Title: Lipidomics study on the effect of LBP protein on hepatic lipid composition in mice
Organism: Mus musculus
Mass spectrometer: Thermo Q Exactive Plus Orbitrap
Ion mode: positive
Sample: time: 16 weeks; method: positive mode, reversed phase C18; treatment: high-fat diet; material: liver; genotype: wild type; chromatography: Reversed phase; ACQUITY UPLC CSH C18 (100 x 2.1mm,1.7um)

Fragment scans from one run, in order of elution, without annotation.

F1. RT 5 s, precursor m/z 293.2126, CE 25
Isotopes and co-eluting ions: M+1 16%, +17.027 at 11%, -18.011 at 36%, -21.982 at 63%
81.0709 (10), 90.9775 (18), 95.0863 (10), 109.1017 (13), 121.1022 (12), 123.0817 (9), 133.1017 (9), 135.0817 (10), 149.0966 (7), 149.9075 (7), 159.1170 (9), 163.1126 (7), 183.0997 (7), 193.1601 (10), 224.9299 (14), 229.1660 (7), 229.1899 (9), 239.1789 (8), 247.2074 (16), 257.1908 (18), 275.2020 (84), 293.2103 (100)

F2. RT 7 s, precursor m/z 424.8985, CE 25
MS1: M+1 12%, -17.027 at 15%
89.0604 (9), 90.9778 (55), 123.9843 (6), 133.0861 (7), 217.9306 (6), 220.9357 (100), 229.9300 (8), 239.1494 (14), 288.9234 (55), 293.6848 (6), 356.8510 (17), 374.8607 (13), 421.2207 (7)

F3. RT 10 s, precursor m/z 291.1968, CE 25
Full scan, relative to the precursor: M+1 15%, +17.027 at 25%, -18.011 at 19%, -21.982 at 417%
90.9774 (26), 92.1163 (11), 123.0811 (11), 146.1153 (10), 164.9213 (14), 175.0946 (11), 193.1239 (25), 222.9404 (21), 227.2455 (24), 245.1901 (14), 250.0312 (9), 255.1768 (13), 263.2017 (14), 273.1866 (36), 291.1949 (100)

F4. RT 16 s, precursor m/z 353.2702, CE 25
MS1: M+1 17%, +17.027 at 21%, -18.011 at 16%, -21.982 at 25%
78.0030 (19), 81.0708 (36), 84.0642 (19), 85.0332 (18), 90.9774 (39), 95.0865 (51), 109.1018 (48), 121.1014 (30), 123.1174 (32), 173.1329 (24), 183.1395 (29), 279.2318 (54), 281.3430 (21), 298.0984 (21), 353.2741 (100)

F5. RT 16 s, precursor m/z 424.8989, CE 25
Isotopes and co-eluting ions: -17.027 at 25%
90.9775 (43), 133.0862 (10), 164.9222 (8), 186.8362 (7), 220.9354 (100), 237.7306 (6), 288.9224 (63), 356.8511 (15), 374.8583 (8)

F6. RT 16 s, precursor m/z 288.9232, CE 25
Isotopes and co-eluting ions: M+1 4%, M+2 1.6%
90.9775 (100), 220.9353 (55)

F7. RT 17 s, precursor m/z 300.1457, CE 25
89.0604 (3), 108.9896 (2), 144.8702 (2), 177.1129 (2), 177.1309 (2), 216.9518 (3), 234.9617 (3), 265.1808 (3), 277.8873 (3), 283.1762 (3), 300.1458 (100)

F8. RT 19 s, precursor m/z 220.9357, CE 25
90.9776 (100)

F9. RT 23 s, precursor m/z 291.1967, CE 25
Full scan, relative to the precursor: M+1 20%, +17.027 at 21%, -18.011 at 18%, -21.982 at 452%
85.8639 (9), 90.9777 (15), 102.9207 (10), 119.0875 (9), 123.0809 (8), 133.1010 (11), 164.9209 (10), 193.1230 (11), 209.0478 (12), 222.9377 (10), 245.1895 (22), 263.2012 (21), 273.1862 (45), 273.2177 (8), 291.1951 (100)

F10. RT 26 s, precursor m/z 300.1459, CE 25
83.0867 (3), 95.0861 (2), 101.8650 (2), 108.0893 (2), 152.1512 (2), 165.8274 (2), 216.9511 (3), 234.9627 (4), 247.1690 (2), 265.1806 (4), 265.2157 (3), 300.1458 (100)

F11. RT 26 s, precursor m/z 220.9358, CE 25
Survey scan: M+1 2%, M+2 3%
90.9775 (100)

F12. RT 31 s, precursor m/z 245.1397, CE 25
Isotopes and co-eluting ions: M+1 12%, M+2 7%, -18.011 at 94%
83.0864 (23), 93.0709 (10), 97.1022 (45), 107.0860 (10), 110.9333 (11), 111.0450 (9), 111.0810 (11), 119.0863 (11), 125.0968 (89), 133.1019 (15), 135.0809 (11), 143.1078 (10), 153.0919 (11), 168.0392 (11), 171.1033 (11), 189.1134 (95), 227.1280 (18), 228.7407 (18), 245.1380 (100)

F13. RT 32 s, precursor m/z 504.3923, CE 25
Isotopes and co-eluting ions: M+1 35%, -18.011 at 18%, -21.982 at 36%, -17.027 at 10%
79.9163 (17), 90.9778 (24), 144.8839 (21), 175.0962 (20), 213.1133 (54), 227.9028 (28), 227.9231 (26), 231.1232 (46), 313.2746 (100), 341.2702 (22), 469.3522 (93)

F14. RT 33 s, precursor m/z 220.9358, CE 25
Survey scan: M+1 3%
90.9775 (100)

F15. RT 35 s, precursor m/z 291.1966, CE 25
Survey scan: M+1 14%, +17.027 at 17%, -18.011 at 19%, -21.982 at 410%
85.0556 (10), 90.9776 (27), 109.1016 (9), 116.8814 (8), 123.0811 (8), 135.1164 (9), 160.1323 (9), 165.0909 (14), 179.1069 (10), 193.1232 (12), 222.9406 (19), 245.1907 (21), 249.1850 (9), 264.2302 (8), 273.1853 (26), 291.1957 (100)

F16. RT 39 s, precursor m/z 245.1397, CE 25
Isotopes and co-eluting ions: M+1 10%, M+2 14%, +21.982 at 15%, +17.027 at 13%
79.0555 (9), 81.0707 (10), 83.0866 (18), 93.0709 (9), 97.1021 (26), 105.9144 (9), 107.0863 (10), 110.9250 (9), 113.9644 (13), 125.0969 (65), 129.0553 (10), 147.1177 (11), 171.1027 (14), 189.1129 (76), 189.1300 (13), 203.1270 (18), 227.1286 (19), 228.7401 (14), 245.1383 (100)

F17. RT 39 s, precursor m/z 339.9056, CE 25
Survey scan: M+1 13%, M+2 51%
95.0863 (100), 168.0260 (68), 170.9591 (71), 279.2289 (72)

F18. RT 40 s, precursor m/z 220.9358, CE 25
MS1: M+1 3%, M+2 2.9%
90.9776 (100)

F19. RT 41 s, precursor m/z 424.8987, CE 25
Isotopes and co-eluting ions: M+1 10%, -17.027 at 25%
78.9860 (7), 89.0609 (13), 90.9777 (61), 133.0865 (9), 144.8742 (7), 168.0169 (6), 189.8265 (6), 220.9356 (100), 239.1484 (13), 288.9229 (61), 312.2902 (7), 374.8618 (10)

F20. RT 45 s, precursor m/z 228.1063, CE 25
83.0865 (3), 88.0770 (2), 95.0864 (5), 97.1017 (3), 106.0669 (2), 133.1028 (1), 168.0453 (2), 175.1492 (4), 186.0593 (4), 193.1611 (3), 210.1157 (2), 210.1504 (3), 228.1059 (100)

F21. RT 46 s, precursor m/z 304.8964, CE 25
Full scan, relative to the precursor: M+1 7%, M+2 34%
90.9776 (100), 106.9514 (7), 125.8956 (6), 165.9373 (5), 236.9102 (7), 240.9139 (8), 287.1672 (8)

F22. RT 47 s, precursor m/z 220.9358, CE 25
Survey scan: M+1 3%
90.9776 (100)

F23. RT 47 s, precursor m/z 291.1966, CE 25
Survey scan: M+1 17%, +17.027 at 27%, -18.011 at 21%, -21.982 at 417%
90.9776 (35), 164.9210 (17), 165.0922 (17), 175.1130 (12), 245.1921 (22), 255.1755 (11), 273.1862 (30), 291.1944 (100)

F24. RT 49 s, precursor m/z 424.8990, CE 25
89.0606 (14), 90.9775 (52), 110.9291 (15), 110.9375 (10), 220.9353 (100), 230.8221 (13), 239.1496 (23), 284.6989 (11), 288.9235 (60), 340.3911 (11), 347.7190 (12), 374.8602 (14), 402.0992 (12)

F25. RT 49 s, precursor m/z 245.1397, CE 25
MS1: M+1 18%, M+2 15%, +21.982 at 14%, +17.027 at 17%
77.9436 (8), 79.0553 (10), 81.0707 (14), 83.0864 (31), 91.0552 (9), 93.0706 (12), 97.1018 (46), 107.0864 (21), 110.9902 (9), 111.0451 (10), 111.0814 (14), 113.9641 (11), 125.0965 (72), 133.1012 (13), 147.1170 (12), 189.1131 (94), 197.1849 (12), 203.9595 (11), 227.1273 (21), 245.1380 (100)

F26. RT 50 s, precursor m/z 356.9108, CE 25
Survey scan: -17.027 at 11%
90.9777 (70), 95.0863 (11), 161.0468 (6), 186.7977 (6), 220.9353 (100), 230.1080 (8), 248.8631 (6), 288.9224 (40), 311.2959 (21), 328.8932 (7)

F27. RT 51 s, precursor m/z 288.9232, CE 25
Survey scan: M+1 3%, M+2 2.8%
90.9776 (100), 220.9354 (58)

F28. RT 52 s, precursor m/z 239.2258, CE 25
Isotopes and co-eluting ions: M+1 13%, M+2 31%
102.1286 (100)

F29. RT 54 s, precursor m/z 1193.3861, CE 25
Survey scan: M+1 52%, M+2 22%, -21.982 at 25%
527.1609 (8), 689.2143 (100)

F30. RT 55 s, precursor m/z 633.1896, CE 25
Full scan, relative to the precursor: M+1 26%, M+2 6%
159.0285 (66), 291.0711 (100), 365.1068 (30)

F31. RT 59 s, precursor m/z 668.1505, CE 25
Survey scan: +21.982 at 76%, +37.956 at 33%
85.0296 (5), 145.0503 (9), 543.1345 (100)

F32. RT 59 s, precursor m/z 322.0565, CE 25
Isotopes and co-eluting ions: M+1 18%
81.8793 (2), 181.1413 (2), 185.9606 (6), 190.0135 (18), 203.9641 (2), 208.9617 (2), 227.1003 (6), 322.0559 (100)

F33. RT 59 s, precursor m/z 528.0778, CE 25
185.9606 (100), 201.9345 (8), 348.0999 (4), 366.1089 (4)

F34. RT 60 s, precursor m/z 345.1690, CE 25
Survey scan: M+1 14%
141.0317 (31), 212.9583 (37), 212.9801 (7), 225.0854 (70), 225.1103 (5), 225.1224 (10), 275.7046 (4), 285.0981 (5), 327.1472 (7), 327.2561 (10), 345.1686 (100)

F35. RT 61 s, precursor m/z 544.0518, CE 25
201.9346 (100), 228.8141 (3), 485.1014 (5)

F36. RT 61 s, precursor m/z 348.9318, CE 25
185.9606 (39), 201.9346 (100), 348.9308 (3)

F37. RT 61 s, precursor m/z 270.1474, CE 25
81.0707 (5), 95.0867 (5), 97.0293 (10), 126.0227 (15), 137.0464 (52), 138.0229 (25), 138.0509 (42), 166.9863 (5), 168.0331 (5), 169.1343 (79), 185.9612 (7), 192.0346 (5), 201.9347 (66), 204.0339 (11), 210.0902 (100), 210.1861 (67), 211.0586 (20), 227.2131 (23), 227.2656 (7), 252.0549 (45), 252.2061 (19), 270.1462 (21)

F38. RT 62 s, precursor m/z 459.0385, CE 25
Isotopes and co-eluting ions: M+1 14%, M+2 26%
86.0975 (3), 104.1079 (41), 236.9934 (28), 296.0670 (100)

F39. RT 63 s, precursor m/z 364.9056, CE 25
194.1163 (7), 201.9346 (100), 203.0536 (8), 305.0857 (3), 347.0963 (3)

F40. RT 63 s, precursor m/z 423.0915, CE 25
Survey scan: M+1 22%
80.9487 (9), 83.8896 (5), 112.8968 (9), 154.1239 (7), 171.1493 (8), 171.8834 (5), 184.0741 (7), 185.9603 (12), 196.0742 (5), 201.9343 (100), 210.0906 (9), 210.1864 (10), 227.2134 (7), 280.0912 (5), 296.0677 (10), 348.9321 (6), 363.3015 (6), 365.1071 (36), 380.3295 (5), 423.0922 (65)

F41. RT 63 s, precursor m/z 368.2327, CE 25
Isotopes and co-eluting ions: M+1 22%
112.9531 (2), 131.0791 (2), 132.0651 (2), 184.0747 (2), 187.9568 (2), 204.9324 (2), 265.1691 (14), 368.2331 (100)

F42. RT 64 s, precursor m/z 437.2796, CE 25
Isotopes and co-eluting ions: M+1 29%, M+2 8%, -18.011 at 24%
104.1080 (9), 110.8413 (3), 194.1168 (8), 210.0899 (100), 221.0202 (6), 236.9938 (3), 266.1520 (79), 280.0942 (12), 296.0669 (19), 437.2842 (47)

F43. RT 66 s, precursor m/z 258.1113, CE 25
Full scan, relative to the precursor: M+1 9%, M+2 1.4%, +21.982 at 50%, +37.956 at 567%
104.1078 (100), 125.0007 (5), 184.0743 (6), 258.1112 (40)

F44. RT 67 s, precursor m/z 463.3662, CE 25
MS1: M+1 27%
88.1130 (100)

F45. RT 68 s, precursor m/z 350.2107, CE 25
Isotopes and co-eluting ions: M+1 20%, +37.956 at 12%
169.9857 (15), 171.1213 (27), 181.9629 (11), 201.9356 (10), 202.9384 (10), 350.2142 (100)

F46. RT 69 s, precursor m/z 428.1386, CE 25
85.9298 (3), 112.8970 (4), 147.9811 (3), 201.9341 (16), 207.0146 (5), 207.1634 (3), 227.9480 (5), 428.1405 (100)

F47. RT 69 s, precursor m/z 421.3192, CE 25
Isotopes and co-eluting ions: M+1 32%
376.2608 (100), 421.3198 (4)

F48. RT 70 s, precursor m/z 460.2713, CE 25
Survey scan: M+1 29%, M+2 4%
119.0863 (100), 135.0811 (24), 147.0654 (3), 281.1392 (6), 415.2130 (10)

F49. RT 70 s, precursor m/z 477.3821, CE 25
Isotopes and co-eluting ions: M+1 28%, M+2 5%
102.1286 (100)

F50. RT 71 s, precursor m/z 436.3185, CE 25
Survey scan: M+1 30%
104.1075 (9), 151.8495 (9), 177.0543 (11), 184.0741 (9), 226.8593 (28), 376.2604 (100), 377.0774 (28), 410.4348 (7)

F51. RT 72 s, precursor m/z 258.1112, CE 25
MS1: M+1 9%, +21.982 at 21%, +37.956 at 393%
104.1079 (100), 125.0006 (4), 184.0742 (6), 258.1115 (37)

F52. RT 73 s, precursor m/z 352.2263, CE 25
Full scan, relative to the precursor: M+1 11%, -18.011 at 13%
110.9284 (36), 115.9389 (30), 226.7496 (100), 249.1944 (43), 266.1438 (32), 325.0357 (28)

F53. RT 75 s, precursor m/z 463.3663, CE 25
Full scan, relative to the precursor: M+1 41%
88.1130 (100)

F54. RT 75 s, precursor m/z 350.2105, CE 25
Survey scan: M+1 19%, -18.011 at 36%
85.0288 (30), 171.1202 (84), 181.9618 (51), 219.0947 (22), 321.6722 (21), 350.2120 (100)

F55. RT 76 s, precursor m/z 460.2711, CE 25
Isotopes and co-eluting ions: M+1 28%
119.0863 (100), 135.0811 (26), 281.1391 (6), 415.2130 (11)

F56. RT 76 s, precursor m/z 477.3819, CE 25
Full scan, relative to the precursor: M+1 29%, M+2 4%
102.1285 (100)

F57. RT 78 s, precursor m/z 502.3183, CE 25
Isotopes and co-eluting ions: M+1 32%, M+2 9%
88.1130 (100), 228.1874 (4), 229.1434 (5), 313.2748 (12), 467.3820 (10)

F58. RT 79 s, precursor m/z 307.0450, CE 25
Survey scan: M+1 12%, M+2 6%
95.0865 (2), 175.0026 (63), 222.9904 (4), 289.1816 (4), 307.0451 (100)

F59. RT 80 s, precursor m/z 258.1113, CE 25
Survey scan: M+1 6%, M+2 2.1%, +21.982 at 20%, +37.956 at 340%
104.1078 (100), 125.0005 (4), 184.0742 (5), 258.1116 (39)

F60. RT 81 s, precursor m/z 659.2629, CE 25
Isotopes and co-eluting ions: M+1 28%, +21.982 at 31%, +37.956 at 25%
85.9022 (5), 88.0395 (4), 89.0607 (11), 298.9937 (100), 343.1969 (7), 361.2750 (15), 479.1892 (29), 497.1977 (7), 498.1589 (5), 659.2600 (61)

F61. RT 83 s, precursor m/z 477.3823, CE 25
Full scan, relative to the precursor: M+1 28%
102.1286 (100)

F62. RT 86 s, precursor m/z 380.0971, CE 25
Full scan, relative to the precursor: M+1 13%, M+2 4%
102.1284 (9), 104.1078 (7), 111.0625 (4), 112.8964 (4), 260.0568 (9), 371.8416 (5), 380.0963 (100)

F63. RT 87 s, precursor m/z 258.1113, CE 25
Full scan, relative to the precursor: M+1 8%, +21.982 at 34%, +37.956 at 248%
86.0972 (3), 104.1078 (100), 125.0005 (4), 184.0741 (5), 258.1118 (39)
